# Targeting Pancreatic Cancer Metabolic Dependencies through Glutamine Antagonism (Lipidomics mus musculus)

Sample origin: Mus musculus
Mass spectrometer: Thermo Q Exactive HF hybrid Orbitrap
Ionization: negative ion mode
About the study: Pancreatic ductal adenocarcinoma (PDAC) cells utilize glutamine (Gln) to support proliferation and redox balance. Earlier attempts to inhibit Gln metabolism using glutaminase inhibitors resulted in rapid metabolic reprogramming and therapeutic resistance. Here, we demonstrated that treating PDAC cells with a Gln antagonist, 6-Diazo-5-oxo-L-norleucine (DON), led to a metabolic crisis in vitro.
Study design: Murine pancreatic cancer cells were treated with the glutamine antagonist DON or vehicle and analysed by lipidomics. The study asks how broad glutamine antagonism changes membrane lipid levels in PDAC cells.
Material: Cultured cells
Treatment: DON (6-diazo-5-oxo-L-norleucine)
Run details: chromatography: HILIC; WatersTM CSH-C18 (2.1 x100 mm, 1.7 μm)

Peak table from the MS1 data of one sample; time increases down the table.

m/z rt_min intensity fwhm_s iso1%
646.614 16.05 4.0e5 6 44
730.647 16.05 2.8e5 6 57
806.597 16.05 2.4e5 6 63
856.688 16.05 2.2e5 6 -
952.707 16.05 1.8e5 6 -
810.683 16.05 1.4e5 6 -
738.625 16.05 1.3e5 5 32
577.414 16.05 1.2e5 72 -
938.692 16.05 7.2e4 6 -
722.630 16.05 7.1e4 5 49
875.722 16.08 3.3e5 6 57
690.640 16.08 1.0e5 6 -
683.594 16.11 3.1e6 6 42
680.620 16.11 1.9e6 6 47
652.589 16.11 1.8e6 6 43
656.576 16.11 1.1e6 6 47
655.563 16.11 1.1e6 6 -
638.573 16.11 5.9e5 6 -
666.604 16.11 5.5e5 4 -
727.609 16.11 4.6e5 6 -
620.599 16.11 2.0e5 4 -
735.626 16.11 1.5e5 7 54
704.631 16.11 1.4e5 4 -
780.583 16.11 9.7e4 7 -
730.584 16.11 9.3e4 4 -
645.562 16.18 1.1e5 5 56
862.691 16.18 9.5e4 5 47
888.706 16.20 7.3e4 9 53
872.720 16.22 1.1e5 5 -
875.695 16.22 7.3e4 5 -
705.553 16.24 1.2e5 33 52
711.626 16.26 1.7e6 5 48
708.652 16.26 9.7e5 5 48
684.607 16.26 6.4e5 5 -
695.639 16.26 1.3e5 5 -
732.664 16.26 9.1e4 5 47
808.614 16.26 8.4e4 5 52
648.630 16.26 8.4e4 5 43
685.610 16.28 9.6e5 6 40
682.636 16.30 4.9e5 5 48
658.591 16.30 3.3e5 5 44
668.620 16.30 1.5e5 5 47
795.630 16.32 5.3e5 5 60
723.626 16.32 9.9e4 5 44
737.642 16.32 7.4e4 6 44
697.610 16.37 5.2e5 5 47
694.636 16.37 3.0e5 5 51
670.592 16.37 2.0e5 5 48
680.620 16.37 8.1e4 5 54
901.739 16.39 1.1e5 5 60
683.583 16.48 1.1e5 9 44
667.589 16.50 1.0e5 6 48
735.611 16.50 8.8e4 6 64
898.736 16.52 7.4e4 5 75
699.626 16.54 1.0e5 5 50
737.642 16.56 2.3e5 5 55
710.623 16.56 9.0e4 9 -
711.626 16.60 5.1e6 6 48
708.651 16.60 3.5e6 6 47
684.607 16.60 2.1e6 6 44
694.636 16.60 1.0e6 6 47
648.630 16.60 3.6e5 6 41
732.662 16.60 2.4e5 6 53
808.613 16.60 2.2e5 6 47
692.656 16.60 1.3e5 6 49
740.641 16.60 1.2e5 6 53
1399.964 16.63 1.6e5 6 80
1425.981 16.65 8.5e4 7 88
794.622 16.74 1.5e5 5 59
713.642 16.77 9.6e5 5 47
710.667 16.77 7.3e5 5 48
686.623 16.77 3.5e5 5 48
696.652 16.77 2.0e5 5 49
725.642 16.83 8.5e4 5 43
619.462 16.90 1.7e5 54 46
1427.997 16.90 1.2e5 6 94
780.567 16.92 9.5e4 71 59
712.639 17.03 8.0e4 7 42
739.658 17.05 2.0e5 7 44
736.683 17.05 1.2e5 7 53
777.593 17.16 1.2e5 64 55
822.614 17.37 1.6e5 91 59
819.640 17.58 3.4e5 45 61
909.777 17.85 2.1e5 5 60
849.632 17.87 1.0e5 49 -
391.288 18.07 2.2e6 213 22
463.328 18.07 5.5e5 121 -
506.377 18.07 3.4e5 115 13
937.808 18.14 4.8e5 5 62
940.783 18.14 7.7e4 5 57
891.679 18.16 3.2e5 60 -
892.682 18.31 2.2e5 57 41
965.840 18.41 3.4e5 5 61
464.331 18.45 1.5e5 117 -
393.285 18.45 1.5e5 117 -
359.184 18.60 8.4e4 263 -
934.729 18.65 2.0e5 70 -
933.727 18.72 2.8e5 65 -
935.730 18.72 8.9e4 67 39
1002.810 18.72 7.1e4 75 45
433.335 18.98 7.2e5 92 23
367.244 18.98 1.6e5 174 -
1001.807 18.98 9.3e4 80 -
1115.893 18.98 9.1e4 66 102
587.508 18.98 8.7e4 126 -
352.213 18.98 7.9e4 80 26
1073.846 18.98 7.4e4 64 83
615.539 18.98 7.3e4 108 43
360.203 19.13 9.2e4 5 -
362.219 19.13 8.4e4 5 -
374.219 19.13 8.1e4 5 -
358.187 19.13 8.0e4 5 -
376.234 19.13 7.8e4 5 -
356.208 19.13 7.8e4 5 -
388.234 19.13 7.7e4 5 -
359.219 19.13 7.6e4 7 -
358.224 19.13 7.6e4 5 -
385.235 19.13 7.5e4 8 -
404.229 19.13 7.3e4 5 -
383.219 19.13 7.3e4 8 -
418.245 19.13 7.2e4 5 -
371.219 19.13 7.2e4 8 -
357.203 19.13 7.2e4 5 -
386.219 19.13 7.1e4 5 -
401.230 19.13 7.1e4 5 -
377.218 19.13 7.1e4 5 -
474.964 19.16 1.5e5 4 -
432.954 19.16 8.2e4 4 -
389.958 19.40 8.1e4 15 -
363.203 19.51 1.3e5 6 -
351.203 19.51 1.2e5 5 -
361.187 19.51 1.1e5 6 -
375.203 19.51 1.1e5 6 -
365.218 19.51 1.1e5 5 -
360.203 19.51 1.0e5 6 -
361.223 19.51 1.0e5 5 -
377.218 19.51 1.0e5 5 -
362.219 19.51 9.9e4 6 -
379.234 19.51 9.5e4 5 -
363.239 19.51 9.5e4 5 -
351.239 19.51 9.4e4 7 -
365.254 19.51 9.1e4 9 -
359.208 19.51 8.8e4 6 -
378.213 19.51 8.7e4 6 -
405.213 19.51 8.6e4 6 -
404.229 19.51 8.3e4 6 -
374.219 19.51 8.2e4 6 -
358.224 19.51 8.2e4 5 -
389.218 19.51 8.0e4 6 -
376.234 19.51 8.0e4 5 -
391.234 19.51 8.0e4 5 -
419.229 19.51 7.8e4 6 -
381.213 19.51 7.8e4 6 -
392.229 19.51 7.6e4 6 -
421.244 19.51 7.3e4 5 -
372.203 19.51 7.3e4 6 -
395.229 19.51 7.2e4 5 -
379.197 19.54 1.1e5 6 -
393.213 19.54 1.1e5 6 -
407.229 19.54 1.0e5 6 -
365.182 19.54 1.0e5 6 -
377.182 19.54 9.8e4 6 -
359.171 19.54 9.2e4 6 -
391.198 19.54 9.1e4 6 -
363.166 19.54 8.8e4 6 -
376.198 19.54 8.7e4 6 -
362.182 19.54 8.7e4 6 -
390.214 19.54 8.4e4 6 -
358.187 19.54 8.3e4 6 -
351.166 19.54 8.2e4 6 -
406.208 19.54 8.2e4 6 -
373.187 19.54 8.2e4 6 -
364.198 19.54 8.0e4 6 -
420.224 19.54 8.0e4 6 -
464.250 19.54 7.7e4 6 -
392.193 19.54 7.5e4 6 -
374.182 19.54 7.4e4 5 -
402.213 19.54 7.3e4 6 -
386.219 19.54 7.2e4 6 -
